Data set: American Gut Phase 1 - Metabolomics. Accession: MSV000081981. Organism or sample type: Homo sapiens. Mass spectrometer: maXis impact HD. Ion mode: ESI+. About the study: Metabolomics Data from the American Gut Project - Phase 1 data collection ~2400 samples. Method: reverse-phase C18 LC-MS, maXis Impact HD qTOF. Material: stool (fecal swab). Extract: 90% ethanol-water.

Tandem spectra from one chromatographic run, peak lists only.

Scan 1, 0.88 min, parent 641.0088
mz,intensity
266.9258,40
378.0898,50
386.9114,52
419.9204,76
439.9776,95
451.9868,71
453.0154,52
512.0302,57
589.0433,48
599.9634,60
602.0222,100
625.1328,45
625.2355,71
637.9688,64

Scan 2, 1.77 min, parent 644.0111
mz,intensity
217.0493,5
232.9869,11
277.0960,7
324.3051,8
336.9429,7
472.7712,7
539.9994,7
577.9831,6
602.0358,6
616.8610,9
631.6430,6
641.0097,28
641.5007,7
644.0142,100

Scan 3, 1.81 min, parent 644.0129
mz,intensity
205.1902,4
270.3245,5
313.1576,4
398.8707,5
419.3856,6
459.7737,6
469.6725,5
516.3438,4
570.7286,6
592.1458,5
602.0247,5
640.9979,18
642.0107,5
644.0099,100

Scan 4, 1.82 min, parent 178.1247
mz,intensity
94.9001,53
114.9653,100
119.0448,74
159.9567,62

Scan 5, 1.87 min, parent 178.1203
mz,intensity
82.0703,9
114.9701,8
115.9381,7
115.9782,6
119.0478,21
120.0545,9
150.0155,7
165.0862,9
167.0157,8
178.1224,100

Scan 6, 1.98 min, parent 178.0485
mz,intensity
80.0473,5
108.0427,22
119.0490,13
135.9434,4
136.0395,59
137.0061,5
138.0395,4
147.0246,8
150.0100,4
150.0521,14
151.0573,8
160.0394,4
178.0486,100

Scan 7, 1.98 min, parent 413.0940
mz,intensity
143.1187,4
166.9988,4
196.0589,10
218.0418,100
219.0459,26
220.0506,5
226.0370,5
279.1805,5
292.1964,4
304.9313,4
345.9099,6
369.9615,4
392.2737,5
411.1986,4

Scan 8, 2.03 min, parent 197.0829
mz,intensity
82.0631,2
93.0710,2
99.9516,2
108.0424,10
109.0377,1
110.0593,4
124.0432,2
136.0382,78
137.0407,6
152.0689,4
154.0484,3
170.9052,1
178.0486,100
179.0515,7

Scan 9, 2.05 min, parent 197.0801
mz,intensity
108.0415,7
117.0911,4
123.0416,3
136.0391,88
136.9301,3
136.9740,2
137.0421,3
152.0781,5
170.9392,4
175.9216,3
178.0477,100
179.0495,10
183.0742,3

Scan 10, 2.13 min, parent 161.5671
mz,intensity
139.0563,100
142.9548,42
148.0521,63

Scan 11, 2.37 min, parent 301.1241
mz,intensity
143.1181,18
204.8880,9
213.8606,6
214.0468,5
217.9764,8
241.0785,6
245.1241,7
254.8327,6
266.7771,5
279.8652,5
283.1717,7
286.0844,6
299.1952,5
301.1246,100

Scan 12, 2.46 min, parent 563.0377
mz,intensity
156.0114,1
250.0096,1
271.0314,3
272.0395,1
292.9188,1
293.0122,100
294.0175,14
295.0091,10
295.1443,1
311.0258,4
312.0171,2
362.9682,2
403.0807,1
548.1726,1

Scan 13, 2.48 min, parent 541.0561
mz,intensity
90.0444,2
92.0482,4
108.0430,9
116.0251,6
156.0103,61
157.0126,6
158.0040,4
269.1426,2
271.0312,100
272.0360,12
273.0259,8
273.9897,3
400.2141,2
499.3395,3

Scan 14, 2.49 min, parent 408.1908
mz,intensity
192.0624,3
201.0137,3
276.0793,7
306.1497,4
319.0845,5
319.8371,4
349.1828,50
350.1835,15
351.1929,6
358.9226,4
383.9774,4
406.1126,4
406.3401,3
408.1920,100

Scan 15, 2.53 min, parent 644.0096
mz,intensity
232.0904,10
297.9826,8
403.8483,7
444.8687,7
465.1729,7
475.9840,9
506.9763,10
514.1222,11
545.5729,7
548.9547,9
577.2607,10
637.9847,9
640.9916,18
644.0118,100

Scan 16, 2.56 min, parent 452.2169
mz,intensity
223.1094,20
262.0147,22
318.9878,22
341.2281,21
357.0106,18
386.9846,31
388.0357,23
393.1987,19
406.4006,19
407.1899,19
409.3017,30
431.0392,21
431.7787,27
452.2194,100

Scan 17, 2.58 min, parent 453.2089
mz,intensity
117.9603,6
120.0817,4
261.1320,4
310.0021,4
373.9730,6
399.0013,4
402.0925,6
405.7482,4
426.4049,6
436.8286,5
445.3167,4
446.7799,5
451.2168,100
453.2092,80

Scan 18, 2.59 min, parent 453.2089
mz,intensity
161.0659,3
217.0350,2
243.1064,2
351.3932,2
362.7812,2
393.2072,9
394.2160,4
395.2261,2
406.0069,2
409.1835,2
450.7620,2
451.0399,2
451.2159,100
453.2150,26

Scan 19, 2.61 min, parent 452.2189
mz,intensity
142.1188,4
193.0847,4
211.0986,5
229.0886,5
243.0378,4
275.0995,5
324.1233,4
341.0551,5
355.1883,5
381.1393,7
393.2087,80
394.2069,12
416.2950,4
452.2167,100

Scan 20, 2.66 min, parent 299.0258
mz,intensity
99.9847,8
116.0262,17
118.0241,12
136.0367,32
141.0229,8
148.0479,19
167.1426,8
184.0060,77
206.1464,8
221.0758,9
257.2488,14
272.1684,10
283.1765,8
299.0229,100

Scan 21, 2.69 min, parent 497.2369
mz,intensity
221.0607,3
232.0535,2
238.9295,3
241.1570,3
257.0563,3
313.9211,3
353.9482,2
360.9507,3
368.8420,3
373.4626,3
437.2355,7
451.2175,3
495.2413,100
497.2362,91

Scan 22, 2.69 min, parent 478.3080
mz,intensity
87.0432,5
89.0585,40
90.0610,2
133.0842,47
134.0898,2
177.1100,23
221.1377,7
265.1615,3
371.2306,4
415.2524,3
459.2793,100
460.2826,19
461.2867,6
476.3073,51

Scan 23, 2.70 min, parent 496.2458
mz,intensity
226.7672,9
276.9543,6
304.2242,6
327.8973,6
370.7793,7
416.4999,7
437.2341,70
438.2378,10
439.2469,6
448.1615,7
473.0466,7
473.2127,5
476.2838,6
496.2396,100

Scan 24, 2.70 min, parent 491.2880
mz,intensity
87.0385,10
89.0575,36
103.0368,56
131.0662,10
133.0839,45
176.0959,10
177.1101,31
222.1472,10
265.1587,9
327.2194,13
437.2321,58
473.2589,100
474.2590,25
491.2865,14

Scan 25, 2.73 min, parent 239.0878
mz,intensity
108.9628,5
151.0073,6
156.0632,4
203.9345,4
239.0880,100

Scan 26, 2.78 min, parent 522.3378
mz,intensity
87.0423,4
89.0589,47
90.0617,3
133.0849,48
177.1109,24
221.1376,5
309.1919,3
459.2798,6
503.3059,100
504.3075,19
505.3053,7
520.2600,3
520.3323,92
522.3359,6

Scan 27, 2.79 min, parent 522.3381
mz,intensity
89.0576,40
90.0622,5
117.0895,4
133.0850,43
134.0879,4
177.1118,24
221.1381,6
265.1617,4
309.1874,5
503.3049,100
504.3095,28
505.3094,6
520.3325,90
522.3420,5

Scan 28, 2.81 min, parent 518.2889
mz,intensity
89.0579,38
103.0370,44
131.0737,7
133.0857,52
147.0595,7
175.0943,12
177.1112,31
221.1384,8
235.1145,10
247.0344,5
353.2265,6
503.2025,7
503.3053,100
504.3085,25

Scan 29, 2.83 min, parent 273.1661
mz,intensity
152.9389,3
193.0478,15
218.9905,5
231.0306,5
233.0589,7
236.0293,5
263.0406,8
271.1224,6
273.1656,100

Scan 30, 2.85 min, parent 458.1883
mz,intensity
89.0586,51
133.0845,19
138.0891,31
162.0935,11
198.0854,13
261.0751,10
299.0980,38
305.0832,13
317.1113,100
318.1153,14
321.1073,17
415.2599,16
443.2499,40
458.1911,40

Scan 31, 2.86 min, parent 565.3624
mz,intensity
87.0431,4
89.0588,62
131.0690,6
133.0845,67
177.1102,18
221.1359,5
265.1616,3
397.2433,3
459.2727,3
503.3105,3
547.3341,100
548.3364,21
549.3337,7
565.3670,31

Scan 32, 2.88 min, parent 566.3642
mz,intensity
87.0398,2
89.0582,39
133.0846,31
177.1111,19
178.1153,3
221.1377,12
265.1583,4
327.2027,6
441.2794,2
547.3338,67
548.3383,17
549.3301,4
564.3584,100
566.3622,8

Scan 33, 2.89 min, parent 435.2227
mz,intensity
127.0283,6
130.0170,7
239.0720,6
249.0127,6
300.1296,7
319.9182,6
343.1720,8
386.4214,8
391.2594,9
391.8995,6
393.1549,6
399.0208,8
433.1971,18
435.2180,100

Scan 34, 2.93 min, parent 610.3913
mz,intensity
87.0418,3
89.0585,43
133.0846,32
134.0883,2
177.1078,11
221.1381,2
265.1688,3
353.2197,3
503.3127,2
591.3595,48
592.3598,14
593.3561,2
608.3863,100
610.3928,5

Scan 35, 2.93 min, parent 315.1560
mz,intensity
89.0576,25
143.0820,8
156.9735,8
161.0632,9
166.0858,17
190.0515,9
203.0593,9
207.0486,29
240.1091,10
267.1779,9
277.0969,13
293.1407,23
311.0956,9
315.1535,100

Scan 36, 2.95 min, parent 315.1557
mz,intensity
133.0854,20
137.9616,11
160.0592,11
188.1067,11
205.0903,20
207.0585,17
210.1238,14
234.0376,11
251.0845,17
253.1401,11
273.0897,10
298.8927,11
307.1740,13
315.1515,100

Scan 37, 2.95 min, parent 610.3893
mz,intensity
87.0439,5
89.0583,35
90.0597,2
131.0726,2
133.0836,40
134.0886,4
177.1102,9
397.2335,3
547.3464,2
591.3590,42
592.3606,10
593.3577,3
608.3852,100
610.3883,8

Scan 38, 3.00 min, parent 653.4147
mz,intensity
87.0427,14
89.0586,67
131.0699,11
133.0850,89
177.1119,32
178.1154,6
221.1351,7
265.1640,9
309.1888,7
353.2111,8
635.3857,100
636.3885,29
637.3904,9
653.4183,91

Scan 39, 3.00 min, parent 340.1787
mz,intensity
89.0561,2
131.9814,2
139.9503,2
188.0992,5
189.1048,2
194.1033,2
214.9218,2
303.0296,2
323.1295,2
332.0544,3
336.8817,2
337.6722,3
338.1746,5
340.1779,100

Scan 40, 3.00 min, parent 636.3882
mz,intensity
89.0574,100
133.0852,86
134.0864,8
175.0940,11
177.1109,35
221.1385,11
265.1642,10
309.1890,6
353.2145,11
371.2250,6
397.2443,6
441.2598,6
485.3001,7
636.3829,33

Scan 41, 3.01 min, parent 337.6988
mz,intensity
89.0563,66
133.0831,100
145.0121,36
177.1121,46
182.0677,40
187.0269,39
188.0981,100
189.0490,36
227.1020,39
233.0738,51
258.8943,37
315.1565,37
315.6595,56
336.1893,62

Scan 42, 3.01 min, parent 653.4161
mz,intensity
87.0399,4
89.0588,43
133.0845,69
134.0866,6
175.0959,4
177.1128,15
221.1384,8
309.1879,7
353.2142,6
635.1998,4
635.3844,85
636.3871,28
637.4011,4
653.4150,100

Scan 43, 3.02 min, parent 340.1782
mz,intensity
145.1060,2
173.0463,2
188.1046,2
189.1071,2
221.1064,2
222.1411,2
269.9537,2
283.8984,2
301.2568,2
312.8511,2
316.2635,3
337.6735,3
338.1220,2
340.1791,100

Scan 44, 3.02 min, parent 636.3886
mz,intensity
87.0426,20
89.0580,100
133.0849,90
134.0872,14
135.0915,11
177.1105,46
178.1129,9
221.1338,12
265.1599,19
266.1712,12
397.2494,12
547.3204,10
591.3542,19
636.3915,65

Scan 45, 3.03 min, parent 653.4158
mz,intensity
89.0575,100
117.0894,8
131.0753,16
133.0843,67
177.1098,50
349.0708,9
408.9824,8
412.9945,9
415.2480,8
584.2300,8
591.3134,8
635.3845,88
636.3813,16
653.4132,88

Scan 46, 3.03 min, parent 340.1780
mz,intensity
207.1057,4
211.0791,6
217.0780,7
243.1680,9
261.0926,15
270.9319,10
287.8954,7
329.6841,10
338.1753,18
340.1780,100

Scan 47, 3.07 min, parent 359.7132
mz,intensity
89.0577,100
133.0859,65
144.0750,62
166.0875,59
177.1055,11
188.1032,60
210.1138,46
229.0695,12
295.2920,11
325.1213,14
351.1991,79
351.7055,27
352.8626,12
358.1319,12

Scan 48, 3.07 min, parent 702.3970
mz,intensity
377.7803,2
515.1974,2
658.0667,2
699.2902,3
699.3885,2
700.2560,2
702.3961,100

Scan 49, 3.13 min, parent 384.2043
mz,intensity
89.0574,9
90.0643,2
133.0852,6
144.0785,7
177.1158,8
188.1009,2
210.1178,4
214.9363,2
221.1333,3
329.6885,3
373.2239,4
373.7225,4
382.2031,5
384.2039,100

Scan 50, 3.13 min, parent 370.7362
mz,intensity
87.0422,33
89.0585,67
125.0820,12
133.0855,100
144.0810,20
146.0889,25
155.0952,34
166.0846,18
177.1133,74
219.2100,12
221.1370,30
243.1473,15
362.2274,12
369.1777,19

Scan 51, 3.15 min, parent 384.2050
mz,intensity
89.0615,8
133.0854,3
144.0761,7
188.1036,3
239.0465,3
239.1591,3
265.1639,3
303.1342,3
323.1213,3
333.9546,3
373.2184,4
373.7150,3
381.7048,4
384.2071,100

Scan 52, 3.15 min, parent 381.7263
mz,intensity
89.0592,100
124.0809,19
133.0857,90
144.0778,53
166.0881,32
177.1099,29
188.1007,67
196.0834,21
210.1065,33
241.1406,24
251.0809,21
276.1578,32
293.1290,20
373.2110,22

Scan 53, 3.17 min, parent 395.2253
mz,intensity
89.0577,100
102.0686,11
120.9543,14
124.0773,14
133.0856,58
166.0907,42
175.0915,22
177.1058,33
178.1149,17
188.1033,28
210.1148,11
219.1197,18
221.1385,35
343.1559,11

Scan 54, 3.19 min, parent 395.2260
mz,intensity
89.0576,100
102.0653,14
133.0832,71
134.0864,13
144.0769,34
155.0990,29
166.0882,40
177.1103,81
188.1003,45
195.7814,10
208.1335,9
210.1192,17
221.1381,18
222.1405,11

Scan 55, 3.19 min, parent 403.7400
mz,intensity
89.0570,59
133.0829,100
144.0765,35
153.1315,10
166.0895,32
177.1106,22
188.1025,50
210.1166,49
232.1268,29
254.1420,22
276.1585,12
384.1589,10
384.7298,11
395.2275,48

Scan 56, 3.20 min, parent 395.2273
mz,intensity
89.0581,100
90.0632,12
124.0820,14
133.0887,62
166.0885,41
177.1181,17
188.1059,23
199.1281,17
210.1147,14
221.1385,20
266.1673,19
287.1393,12
384.7364,11
393.2162,19

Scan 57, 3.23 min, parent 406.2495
mz,intensity
80.0540,14
87.0408,6
89.0584,64
90.0592,7
102.0660,15
133.0848,100
146.0942,14
155.0962,18
156.1069,5
177.1115,43
199.1287,17
221.1389,8
237.0786,8
391.2200,5

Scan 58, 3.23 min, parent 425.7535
mz,intensity
89.0586,100
133.0839,80
144.0768,37
177.1095,44
188.1021,25
210.1179,49
221.1369,17
232.1265,32
243.1561,25
254.1408,22
283.1725,18
406.2426,22
415.2647,28
417.2383,44

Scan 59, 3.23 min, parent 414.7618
mz,intensity
89.0578,100
102.0695,9
133.0846,88
144.0752,20
155.0946,8
166.0839,8
177.1106,62
188.1011,9
199.1249,21
217.1085,8
221.1350,19
362.2209,8
406.2407,11
413.2088,29

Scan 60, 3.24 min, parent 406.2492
mz,intensity
80.0539,6
87.0427,13
89.0582,62
102.0652,10
124.0794,15
133.0838,100
134.0835,7
146.0909,10
155.0993,34
175.0934,6
177.1103,44
193.0497,11
199.1268,16
221.1353,21
